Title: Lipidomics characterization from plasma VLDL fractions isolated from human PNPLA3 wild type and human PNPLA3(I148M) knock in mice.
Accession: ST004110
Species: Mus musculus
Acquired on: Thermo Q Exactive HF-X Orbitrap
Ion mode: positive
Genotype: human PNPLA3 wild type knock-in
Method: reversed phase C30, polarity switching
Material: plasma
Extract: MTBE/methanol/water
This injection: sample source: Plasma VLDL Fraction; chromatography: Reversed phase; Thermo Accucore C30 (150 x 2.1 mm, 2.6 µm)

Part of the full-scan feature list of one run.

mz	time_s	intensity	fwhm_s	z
610.5411	932	1.9e5	6	-
740.5789	932	1.2e5	13	-
521.4548	933	1.1e5	10	-
1011.9079	935	2.4e5	13	1
641.5117	935	1.9e5	6	-
732.5476	935	1.7e5	264	-
337.1380	935	1.3e5	84	-
786.6868	935	1.2e5	13	-
341.2300	935	1.1e5	10	-
271.1766	935	1.1e5	18	-
1033.8893	936	1.9e5	12	1
716.5526	936	1.7e5	202	-
785.6533	936	1.2e5	6	-
270.1559	936	1.1e5	12	-
428.3887	937	1.6e5	15	-
224.9566	937	1.1e5	12	-
373.1832	938	1.1e5	9	-
665.5994	939	1.4e5	26	-
215.1756	939	1.2e5	5	-
569.9061	940	4.8e5	5	-
550.8754	940	4.5e5	5	-
573.9008	940	4.2e5	7	-
222.1349	940	1.2e5	91	-
503.4940	941	1.2e5	47	-
321.2038	941	1.2e5	8	-
243.0195	941	1.2e5	41	-
275.1172	942	1.8e5	25	-
578.5706	942	1.4e5	12	-
306.0314	942	1.3e5	18	-
216.1457	942	1.2e5	79	-
365.1924	942	1.2e5	11	-
430.3645	942	1.2e5	21	-
227.2119	942	1.1e5	23	-
266.1386	942	1.1e5	4	-
762.6008	943	1.6e5	11	-
266.1476	943	1.2e5	14	-
211.1442	944	1.2e5	14	-
321.2644	944	1.2e5	6	-
233.1537	944	1.2e5	18	-
341.1571	944	1.1e5	8	-
240.1531	945	1.5e5	156	-
658.6256	946	4.9e5	11	1
641.5983	946	3.1e5	12	1
643.6112	946	1.8e5	8	-
637.6249	946	1.4e5	39	-
730.6605	946	1.1e5	16	-
621.6298	947	2.1e5	10	1
605.5990	947	1.4e5	31	-
323.1827	949	1.5e5	75	-
238.1661	949	1.1e5	43	-
275.2775	949	1.0e5	10	-
632.5830	950	1.7e5	11	-
295.2129	950	1.3e5	98	-
372.2803	950	1.3e5	42	-
216.1596	950	1.3e5	12	-
496.3852	951	1.3e5	30	-
748.5221	951	1.1e5	7	-
302.3053	951	1.0e5	15	-
217.1197	951	1.0e5	30	-
811.6697	952	2.9e5	11	1
254.1610	952	1.6e5	171	-
245.1363	952	1.3e5	51	-
740.5782	952	1.3e5	11	-
747.5237	952	1.2e5	11	-
299.2582	953	3.1e5	6	-
209.1649	953	1.4e5	126	-
251.2231	953	1.2e5	88	-
409.1986	953	1.1e5	9	-
261.1962	953	1.1e5	14	-
534.5442	953	1.1e5	9	-
318.3003	953	1.0e5	6	-
346.3334	954	2.9e5	5	-
323.2190	954	1.5e5	162	-
626.5141	954	1.4e5	4	-
339.2140	954	1.4e5	121	-
759.6740	954	1.4e5	4	-
770.6909	954	1.2e5	36	-
665.5973	954	1.2e5	13	-
341.2299	954	1.2e5	10	-
207.1493	954	1.1e5	11	-
302.2337	954	1.1e5	29	-
570.5477	955	2.2e5	6	-
211.0927	955	1.9e5	286	-
409.2553	955	1.6e5	8	-
786.6855	955	1.6e5	14	-
726.6095	955	1.4e5	12	-
987.8951	955	1.2e5	11	-
353.2298	955	1.2e5	16	-
224.9557	955	1.0e5	13	-
535.5024	956	2.3e5	115	-
226.0992	956	1.3e5	104	-
309.1672	956	1.2e5	8	-
437.1936	956	1.2e5	19	-
321.2644	956	1.2e5	14	-
311.1449	956	1.1e5	12	-
230.1752	957	1.1e5	13	-
364.3056	957	1.0e5	11	-
392.2879	957	1.4e5	62	-
378.3211	957	1.1e5	24	-
249.1464	958	1.1e5	16	-
